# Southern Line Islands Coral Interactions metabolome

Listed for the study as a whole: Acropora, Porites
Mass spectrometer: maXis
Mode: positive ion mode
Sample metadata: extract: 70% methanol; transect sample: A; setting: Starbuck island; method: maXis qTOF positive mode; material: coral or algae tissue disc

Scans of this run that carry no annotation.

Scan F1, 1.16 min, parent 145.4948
97.9567 96
99.0431 33
104.0022 37
106.9641 50
115.0488 38
115.9708 50
117.0708 36
128.0567 50
133.9797 100
134.9444 34
142.9890 45

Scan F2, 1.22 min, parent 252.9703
120.9944 34
146.9692 34
158.9399 30
165.9049 31
168.9257 33
176.9130 29
179.9171 40
180.9167 47
184.9739 44
185.9062 33
194.9056 38
198.9232 34
198.9527 39
199.9309 31
200.9198 34
201.9198 32
214.9496 30
216.9386 77
217.9363 35
234.9511 100
235.9529 25
236.9491 30

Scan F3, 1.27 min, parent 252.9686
64.0465 22
98.9718 20
99.9703 20
119.0452 20
120.9507 19
141.0889 20
144.0715 20
151.1440 21
155.0423 22
183.9158 35
194.8920 19
198.9268 58
200.9117 18
200.9330 21
206.9628 20
212.9091 28
214.9557 24
216.9363 18
217.9339 34
234.9487 100
236.9459 19
238.8851 26

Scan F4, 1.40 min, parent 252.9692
117.0665 32
121.0996 38
123.0083 25
123.1187 27
141.9769 28
167.9134 38
180.9413 33
182.9818 33
195.9103 40
198.9282 28
199.9283 22
200.9371 28
201.9269 32
216.9374 100
217.9430 32
218.9515 38
224.9410 37
227.9630 28
230.9296 24
234.9472 32
235.9411 40
236.9418 31

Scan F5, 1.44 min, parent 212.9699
63.0564 36
72.0554 37
99.9562 42
104.9582 28
116.9307 49
120.9528 44
124.9695 100
128.0611 33
133.9818 46
134.9373 46
135.0783 45
138.9573 7
139.1122 42
140.9611 29
154.9381 50
155.0025 49
156.0177 36
156.9638 35
166.9629 44
168.9723 29
170.9261 30
174.9437 34

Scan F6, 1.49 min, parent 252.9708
57.0161 17
120.9550 17
121.0645 23
136.9213 20
149.9082 23
150.9653 19
154.9530 17
156.9787 18
158.9324 23
165.8947 22
180.9144 21
185.9036 20
198.9254 30
198.9527 16
200.9087 16
216.9382 33
217.9305 17
218.9424 27
234.9515 100
235.9469 30
236.9483 19
250.9445 17

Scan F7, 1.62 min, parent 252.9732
115.8636 33
115.9644 32
119.0474 42
133.1011 32
150.9679 34
151.9698 32
156.9690 28
178.9949 30
180.9173 36
184.9200 33
184.9958 45
198.9273 95
199.9340 48
200.9259 29
205.1145 36
214.9849 49
216.9440 100
217.9249 35
218.9397 47
234.9512 72
236.9633 41
238.1229 40

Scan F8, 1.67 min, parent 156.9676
59.8935 7
68.9770 56
88.9507 60
97.9605 60
105.0704 60
106.9661 66
106.9895 53
107.9606 55
109.0698 59
115.9658 48
116.9850 51
117.9542 28
124.9737 63
133.9789 100
134.9443 47
142.9792 62
144.9663 54
152.9478 39
155.0794 32

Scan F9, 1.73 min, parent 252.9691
100.9557 33
109.0012 35
117.0716 32
121.0974 27
140.9541 23
154.9902 27
160.9083 30
167.9211 29
181.9278 25
186.9336 27
193.1011 32
193.9095 25
198.9274 100
200.9229 24
201.9200 23
210.9880 26
216.9379 23
218.9366 29
234.9482 70
235.9489 24
236.9439 27
244.8995 32

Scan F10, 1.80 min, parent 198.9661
116.9726 40
120.9553 42
122.9486 22
134.9397 35
138.8542 23
138.9011 40
138.9491 62
138.9715 34
139.9587 29
140.9590 41
156.9599 58
157.9604 34
158.9610 27
163.9599 28
168.9207 31
170.8300 40
172.8886 23
174.9750 100
175.9747 46
176.9726 27
179.0587 25
182.1158 48

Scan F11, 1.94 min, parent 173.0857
116.9396 30
117.9469 49
120.9531 43
124.0747 34
134.9376 33
136.9426 37
138.9536 64
138.9735 32
148.9476 28
156.1398 34
156.9623 100
167.9703 32

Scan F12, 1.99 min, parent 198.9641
91.0522 25
106.9949 35
116.9308 24
116.9458 27
116.9716 23
120.9332 28
122.9490 26
134.8957 28
134.9413 53
138.9292 38
138.9555 44
138.9926 25
139.9458 54
140.9524 27
153.9833 27
156.9590 100
157.0836 31
158.9654 34
174.9747 52
175.9825 29
176.9751 44
179.0613 25

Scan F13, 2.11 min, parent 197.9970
101.9500 24
106.9949 31
116.9738 24
120.9364 22
120.9550 31
122.9485 31
131.9484 19
134.9419 60
138.9526 100
139.9510 27
142.9055 20
148.9448 26
149.9473 32
156.9614 37
158.9693 42
174.9727 48
175.9700 32
179.0612 20

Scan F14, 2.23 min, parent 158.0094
88.9491 45
89.9636 42
97.9587 45
99.8570 28
99.9763 20
100.9339 47
101.9480 30
106.9627 38
106.9895 39
114.0902 29
115.9679 71
116.9761 25
117.9339 26
119.9635 28
124.9714 34
125.0009 22
133.9790 100
134.9398 23
135.9753 31
142.9842 72
143.9689 19
146.9792 31

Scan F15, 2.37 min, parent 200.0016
106.9923 41
116.9332 31
120.9553 42
122.9473 69
138.9508 47
139.9590 11
140.9590 56
146.9624 31
156.9638 100
158.9677 34
159.1938 20
161.0525 39
168.9986 39
174.9743 59
175.9671 46
176.9765 33
176.9864 26
176.9941 46
195.9328 28

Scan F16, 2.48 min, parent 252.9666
93.0746 16
140.9045 21
151.1171 20
152.9454 17
156.9714 20
158.0130 18
158.9275 17
166.9579 16
174.9834 25
198.9299 71
199.0653 16
199.9283 24
200.9314 17
203.8990 20
216.9367 55
217.9395 24
218.9308 23
219.9391 16
230.0895 15
230.9175 23
234.9507 100
235.9519 24

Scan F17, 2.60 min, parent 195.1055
88.9545 46
114.9912 44
120.9595 32
134.9420 33
138.9549 34
147.0105 32
156.9632 100
158.9627 38
159.1158 32
174.9728 87
179.0508 43

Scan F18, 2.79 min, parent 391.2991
123.1141 27
149.0276 100
150.0253 26
210.8491 24
222.1850 27
222.9422 36
250.9761 23
256.9326 29
270.8865 25
279.8900 35
290.9149 30
333.8632 23
334.9041 25
338.8878 25
343.1745 23
353.8389 23
354.8842 24
356.8968 26
359.8848 33
362.2902 24
364.9089 22
389.2399 24

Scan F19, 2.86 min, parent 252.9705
96.9646 30
119.0476 43
156.1400 43
179.9177 30
186.8334 43
193.9100 34
195.9078 30
196.9567 44
198.9291 100
205.0578 37
208.9206 76
216.9363 77
217.9517 36
218.9371 37
230.9361 34
233.9311 35
234.9483 99
235.9457 38
236.9470 81
238.1202 34
246.0601 35
248.9377 37

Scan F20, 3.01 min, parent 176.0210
46.9430 42
75.9520 29
92.9057 23
96.9957 40
98.9579 43
106.9929 40
116.9717 30
121.9487 19
122.9530 54
124.9763 56
133.9800 56
134.9415 52
134.9818 52
136.9693 42
138.9530 100
140.9458 44
140.9660 30
141.9578 31
142.9270 18
149.0300 39
156.9597 36
158.9702 60

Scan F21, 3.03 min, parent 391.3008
142.9366 22
149.0214 100
150.0278 22
193.0818 27
248.8210 29
252.9097 18
264.9251 19
278.2444 18
279.1880 24
279.9468 30
301.3751 27
305.2226 22
305.8767 18
311.8405 19
311.8792 29
318.8669 24
320.8853 23
329.3872 25
347.8520 20
347.8817 32
361.2834 21
361.3705 36

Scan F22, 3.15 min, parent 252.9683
78.9313 33
125.0676 33
134.9431 30
149.9011 28
152.9550 29
158.9426 53
160.9084 28
164.9733 26
166.9657 33
182.9926 26
197.9352 27
198.9338 40
211.1240 26
214.2472 29
216.9382 50
217.9535 40
234.9514 100
235.9442 45
236.8959 28
236.9419 30
237.9294 26
250.9701 58

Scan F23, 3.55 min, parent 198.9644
77.9565 26
101.9512 34
106.9907 81
113.9414 28
115.9901 36
116.9761 52
120.9521 45
132.9657 31
138.9552 100
140.9576 28
142.0433 30
145.9482 26
150.0816 30
154.0033 34
154.9309 27
156.0428 33
156.9563 79
158.9709 71
174.9740 56
176.9755 39
187.0100 29
192.9828 26

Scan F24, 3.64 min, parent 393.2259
136.0588 69
149.0234 98
161.0499 66
161.0928 47
181.0247 59
185.0148 100
200.0860 58
207.1233 76
223.0882 51
228.0112 75
244.8779 76
259.1454 63
262.1369 69
273.8926 85
276.8950 71
294.9213 71
297.9059 86
303.7260 66
317.8870 98
321.3742 71
333.8891 85
348.9928 92

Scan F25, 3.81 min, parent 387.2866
149.0275 33
155.0794 34
166.9604 35
178.1268 65
205.1304 100
206.1361 42
207.1518 38
212.8829 32
234.0401 40
237.1991 50
239.9968 43
261.9305 32
272.9017 38
282.8841 46
284.9441 34
286.6837 32
297.1641 35
303.8957 45
305.1704 32
345.1584 35
346.8837 34
367.2473 41

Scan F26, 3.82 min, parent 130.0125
93.0189 78
98.9896 72
103.0483 74
116.9329 92
117.9294 100
126.0465 76

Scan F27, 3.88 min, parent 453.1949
180.9306 23
237.1104 19
263.1127 45
271.0670 21
272.1462 18
277.1252 29
286.0945 20
305.8524 25
306.1101 19
321.1235 100
322.1194 25
337.1739 21
338.1394 31
339.1576 20
344.1093 19
345.1697 19
383.4575 19
383.8356 21
385.3736 22
402.9408 24
437.1666 19
451.2456 63

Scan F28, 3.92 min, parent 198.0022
97.9902 27
106.9902 31
113.9605 17
114.9464 30
115.0552 19
116.9803 19
120.9546 52
123.1319 26
138.9500 100
140.9579 25
146.9791 27
156.9671 68
158.9664 27
162.9040 32
162.9726 31
166.9708 21
174.9706 53
176.9790 12
177.0218 22

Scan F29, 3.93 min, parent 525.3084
146.0588 77
150.9630 96
158.1207 90
213.0835 58
263.1132 100
283.0726 81
321.1241 77
338.1391 77
368.8627 69
383.1730 75
391.8592 77
406.8737 58
413.2700 65
423.1688 69
431.8933 60
455.2144 90
468.1852 79
475.1272 58
486.9878 77
502.8835 62
512.1897 58
523.2601 58

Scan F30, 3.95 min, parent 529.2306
190.0488 32
197.0457 29
222.0754 33
233.1093 30
253.1883 32
260.0720 28
260.1201 28
265.1357 29
279.1348 40
288.1042 32
321.1215 100
322.1326 34
338.1484 51
346.8615 30
362.8589 34
379.2596 29
409.3664 32
427.2317 42
428.1949 29
443.7662 32
484.1943 45
527.3190 32

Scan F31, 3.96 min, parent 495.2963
120.0849 54
172.0339 48
185.1149 51
214.1451 45
227.0743 45
243.1398 56
265.9109 45
316.0795 54
321.1206 39
328.8852 69
338.0294 51
359.8925 47
370.8874 31
375.8486 34
409.3543 48
415.3075 43
417.0372 52
419.0435 48
451.3327 57
452.9028 29
457.8338 36
493.2234 100

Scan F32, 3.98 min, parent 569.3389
111.0787 68
117.0708 97
183.0787 71
361.0604 73
382.8380 56
387.1572 61
391.2408 58
391.2920 51
400.8619 80
407.0182 64
426.8370 63
437.8493 51
445.9451 54
457.6807 58
460.9738 41
489.8204 80
502.1160 51
502.1740 54
504.2188 100
534.7686 56
535.8277 44
556.3804 49

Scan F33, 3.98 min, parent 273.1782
126.9375 31
140.0742 33
148.9814 34
155.9333 33
169.0786 35
181.0645 34
185.1157 100
198.9333 35
199.0456 39
200.1000 38
201.9626 38
205.0717 33
208.9318 35
209.0641 35
210.8406 33
216.8039 33
221.9154 39
222.1259 31
222.9216 35
234.9536 53
246.9503 37
254.1330 37

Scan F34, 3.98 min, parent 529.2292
118.0851 36
132.0743 25
228.1352 26
261.1259 27
277.1317 25
278.1482 31
292.1493 25
293.9341 30
321.0494 26
321.1221 100
324.1273 28
329.8859 26
338.1485 38
365.4037 37
397.3628 36
410.1401 30
433.7939 35
438.0409 26
440.1830 30
453.6657 26
475.8953 29
484.1865 32

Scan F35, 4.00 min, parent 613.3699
126.0913 86
135.0554 78
209.9313 72
222.1319 53
283.0260 50
305.1185 71
412.0127 55
413.2620 48
415.3524 47
415.4944 79
423.2221 47
451.2273 64
458.1749 45
470.8679 59
471.1746 45
489.1248 38
516.3311 91
529.2369 60
572.4191 41
585.1270 64
606.2281 100
607.1448 64

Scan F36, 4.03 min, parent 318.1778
97.0899 17
102.9979 13
105.0665 14
121.1019 12
122.0631 15
175.0414 15
179.1201 17
204.0981 13
205.0860 14
205.1294 100
206.1376 17
218.8809 14
222.0815 16
227.9421 13
246.9504 17
253.0175 16
253.9237 15
273.9485 14
274.9196 15
287.2369 13
296.0880 12
316.1823 29

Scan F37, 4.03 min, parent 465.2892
119.0822 48
159.0983 40
210.1275 47
212.1229 55
243.0717 44
281.1905 48
284.0379 45
286.3066 39
312.1044 38
317.3372 36
319.2404 100
321.2493 44
332.8461 51
348.8849 43
367.8352 41
370.8877 43
373.0719 39
386.2728 44
390.3518 39
395.2154 46
428.8009 40
463.2526 82

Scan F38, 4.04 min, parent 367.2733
99.0530 44
114.0859 38
122.1027 32
156.1384 45
158.9201 25
178.1173 23
183.1442 38
185.1164 100
186.1229 36
205.1279 78
206.1363 33
226.1008 45
244.9464 34
253.1156 48
256.8851 32
262.8980 27
270.9033 44
288.9294 27
296.8522 28
300.8814 40
352.9676 37
360.2516 32

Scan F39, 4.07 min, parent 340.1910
133.0828 66
146.0903 68
156.1424 61
157.0795 69
167.1382 65
178.1228 66
183.1221 42
211.0693 55
224.9084 26
229.1459 29
239.0885 100
240.8984 92
243.1992 40
251.9330 85
261.2517 53
274.8852 63
292.9901 61
295.0959 71
296.9176 45
298.8895 69
319.9097 47
338.1837 68

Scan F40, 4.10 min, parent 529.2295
113.8415 7
136.0739 20
248.1052 6
263.1149 13
265.1342 21
274.8848 6
276.1005 6
277.1267 6
278.1330 6
292.1408 17
321.1218 100
322.1284 16
338.1461 17
339.1520 8
395.1705 8
439.1692 12
455.2215 6
456.2027 7
484.1850 43
485.1841 12
486.1843 8
512.1927 8

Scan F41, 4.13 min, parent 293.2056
113.0529 25
120.0920 25
127.0923 25
129.0157 28
156.1372 28
160.1292 45
183.1649 28
193.1204 27
194.0824 42
202.1215 28
203.0899 25
211.1328 34
212.0945 100
213.0979 43
213.8774 26
217.9425 24
218.1365 27
230.1040 55
248.1105 65
254.9364 30
257.1152 30
261.9146 28

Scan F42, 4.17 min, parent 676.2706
187.1135 43
338.1543 41
372.1347 37
394.1441 51
419.4352 41
449.0992 37
485.1819 36
501.2058 46
513.1780 35
539.1851 100
549.4310 49
557.2117 87
558.8766 45
575.1846 40
584.2255 40
612.2420 55
643.4083 39
648.2448 74
649.2757 61
658.2755 36
659.1998 42
659.2111 39

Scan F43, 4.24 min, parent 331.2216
92.0579 73
134.9398 68
136.9378 100
150.0986 87
166.0873 73
191.9386 65
205.1374 73
205.8906 98
212.9267 68
220.8967 76
222.8980 68
229.0764 84
230.1622 66
231.9441 94
234.9303 76
242.0798 76
244.8780 68
252.8932 73
252.9145 92
254.9048 74
277.0904 73
288.9227 68

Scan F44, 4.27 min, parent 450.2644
122.0676 76
205.1364 100
211.0894 67
215.1222 76
216.0632 71
217.1177 68
240.2006 65
244.1280 70
263.1402 59
268.1260 59
319.9379 70
325.1208 70
329.1383 86
345.1958 62
378.3574 70
392.1865 71
402.3499 68
406.8699 83
418.1969 62
429.8361 68
447.2662 60
448.3528 70

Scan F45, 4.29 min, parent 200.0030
95.0747 44
115.9645 34
116.9258 34
117.0601 50
120.9557 100
134.9445 28
136.9542 28
138.9671 75
140.9602 72
154.9558 36
154.9806 40
156.9591 68
156.9648 67
158.9709 81
159.9682 34
162.9703 37
166.9735 30
167.0661 38
172.1386 40
174.0344 34
177.9873 34
179.9924 29

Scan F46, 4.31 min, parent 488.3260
185.1231 88
203.0361 59
221.0831 69
243.0128 97
268.0445 64
325.1639 66
325.8354 69
334.8499 64
341.1106 79
368.9125 100
378.8647 69
408.6784 66
412.8414 66
413.2657 74
415.3809 76
415.4823 71
420.8834 62
428.8463 81
428.8751 74
430.8503 66
446.8579 86
472.2597 64

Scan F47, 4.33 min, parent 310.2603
95.0571 18
100.1116 17
115.0040 20
116.0716 16
123.0435 15
134.9443 16
138.1012 100
139.1016 25
150.0912 16
170.0063 15
177.1675 15
195.0670 22
199.0316 18
200.8806 15
208.9950 18
213.9588 19
228.1914 16
241.0155 16
258.9026 17
268.8334 18
276.9086 17
294.9108 18

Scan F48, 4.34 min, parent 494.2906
116.0651 90
133.0872 90
188.1002 80
225.1529 70
233.1337 90
265.1552 76
292.7682 84
302.1323 84
311.1906 100
313.1987 76
315.1708 84
424.8572 62
430.1618 78
432.8368 82
434.4656 64
435.1588 74
454.8618 62
470.2589 60
470.3149 82
477.4553 62
491.2000 68
491.2527 68

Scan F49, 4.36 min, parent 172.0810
90.9535 38
96.0571 26
105.0684 35
115.9686 42
116.9293 100
128.0387 27
133.9289 26
134.9414 18
136.9400 22
136.9726 30
138.9526 37
147.0876 32
152.9499 53
154.9085 20
155.0720 34
155.8935 23
156.9580 61

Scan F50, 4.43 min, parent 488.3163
144.1001 91
205.1286 71
215.0870 76
226.1306 78
239.1589 93
253.1218 100
282.8917 78
285.1021 71
301.1678 78
334.8861 93
352.8664 87
359.2661 82
359.8661 96
368.9008 76
370.8683 82
405.1530 84
406.8374 87
413.2536 80
414.2739 73
419.2472 82
446.8587 71
481.7049 76

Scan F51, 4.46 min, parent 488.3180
140.1424 83
216.1449 66
273.1024 69
281.0334 64
291.9446 72
305.2156 100
312.0971 64
322.8849 84
332.8604 71
332.8967 71
350.8807 88
365.1144 64
368.8931 74
372.8295 93
376.8718 67
383.8510 79
394.8314 60
429.8398 79
433.4995 69
470.2933 60
485.3155 66
485.8506 74

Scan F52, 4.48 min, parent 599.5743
159.1158 67
168.0630 89
275.1093 89
392.1469 72
424.0004 78
459.8506 93
472.3763 100
476.8120 70
481.6877 65
487.4207 72
488.8298 81
494.8019 96
498.8878 76
504.2702 74
504.8135 91
506.2858 67
523.7428 76
538.8035 68
540.3060 83
550.9712 65
597.3384 68
597.8234 65

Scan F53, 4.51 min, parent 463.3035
144.0621 49
147.0757 42
157.0938 47
158.0800 64
158.8951 41
191.0656 43
227.1368 70
229.1548 40
255.2513 55
263.1854 50
276.1570 47
276.9315 43
277.1924 51
297.0101 55
319.2421 66
320.2407 44
337.2480 100
351.9551 42
355.8642 52
364.9438 41
371.8967 43
412.2870 69

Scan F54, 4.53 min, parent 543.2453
150.9633 15
191.0764 34
231.0903 14
265.1250 14
292.1380 31
318.0932 14
335.1374 100
335.1798 28
336.1450 29
345.1259 14
351.8733 13
352.1627 18
379.7954 14
391.4423 14
394.9786 13
402.8295 14
438.1874 14
442.4851 15
454.1795 21
466.1898 13
480.2654 17
498.1986 44

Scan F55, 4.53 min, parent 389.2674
77.0314 50
130.0625 41
132.9957 58
140.1474 83
140.1828 43
145.0601 41
149.0216 100
175.0732 44
178.1148 40
178.9020 40
205.1407 53
207.0806 56
209.1278 45
230.9240 48
246.8569 42
251.0777 50
265.8692 45
274.8523 43
279.1935 43
292.1595 53
300.7816 58
306.8876 60

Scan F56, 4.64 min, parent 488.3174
241.9154 54
305.1669 66
314.8536 63
326.9029 63
335.8082 75
336.8557 100
338.2599 57
350.8652 58
373.0216 63
376.9336 66
380.0390 67
392.3319 69
398.3193 64
402.0221 57
404.1280 54
413.2665 69
414.2798 78
421.8307 55
429.8504 57
446.8532 55
470.2852 55
483.9834 55

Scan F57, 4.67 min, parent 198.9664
116.9285 23
116.9754 42
118.0179 46
120.9506 52
120.9663 43
130.9670 23
136.9748 35
138.9514 53
138.9645 84
139.9491 28
140.9554 39
141.9600 26
149.9691 46
150.9554 31
152.9525 38
156.9726 100
158.9627 38
169.0498 37
170.9312 43
174.9789 32
175.9691 26
176.9845 35

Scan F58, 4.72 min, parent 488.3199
109.0637 32
115.9579 36
167.1020 32
174.0106 38
177.0510 44
184.0641 39
184.0846 46
220.9321 35
240.0895 32
244.9713 37
314.8494 37
332.9187 34
377.8540 32
386.8910 35
396.2329 39
410.8580 39
413.2595 100
414.2685 40
428.8461 32
434.2491 33
456.2607 45
470.2886 54

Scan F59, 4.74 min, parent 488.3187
133.0596 56
147.1190 58
220.9290 37
228.0440 42
274.1163 41
362.8588 51
364.8368 48
368.9044 54
377.6719 48
389.2118 37
392.8642 46
394.1672 41
396.2365 58
410.9464 42
412.2749 37
413.2586 100
413.2706 48
413.2845 46
414.2696 44
421.1524 42
466.4122 56
477.2898 44

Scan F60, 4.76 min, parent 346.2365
102.0507 30
106.0624 24
125.0921 30
141.1268 33
152.0386 23
158.0231 32
158.1223 47
161.0954 26
174.0814 24
183.0789 31
188.1331 33
200.1227 41
205.1317 29
214.9150 29
219.7652 31
230.1393 100
231.1383 28
279.8738 25
286.2019 32
301.1750 24
318.9774 35
322.0775 28

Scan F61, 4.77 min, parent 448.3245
131.0904 73
140.1426 85
163.9015 90
195.0950 57
196.0748 78
197.1353 68
198.8942 58
199.1650 65
214.0464 63
215.1573 75
227.1765 70
300.9505 100
319.2334 65
323.0999 68
337.2548 70
381.1111 73
387.2398 57
390.2497 62
405.2095 75
410.1566 78
429.8320 68
433.2431 60

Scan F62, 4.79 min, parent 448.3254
122.0896 94
140.1478 75
143.0676 81
171.1061 98
173.1271 85
186.1049 90
187.1081 75
213.1650 83
218.9340 81
250.1638 85
259.0495 75
263.1790 77
270.1832 94
295.8793 96
304.2675 100
310.8787 81
322.9141 92
339.9208 92
343.3421 92
346.8879 73
370.4013 81
379.8883 89

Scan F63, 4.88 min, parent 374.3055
105.0726 69
107.0465 78
111.1215 78
125.0921 69
133.0804 72
154.9730 72
161.1433 86
162.9981 71
177.1570 76
187.8874 97
200.0832 71
205.1287 71
219.1695 71
226.1786 71
240.9291 79
250.0408 79
261.9533 74
269.9246 72
284.8704 100
297.2295 81
318.1797 76
354.8895 88
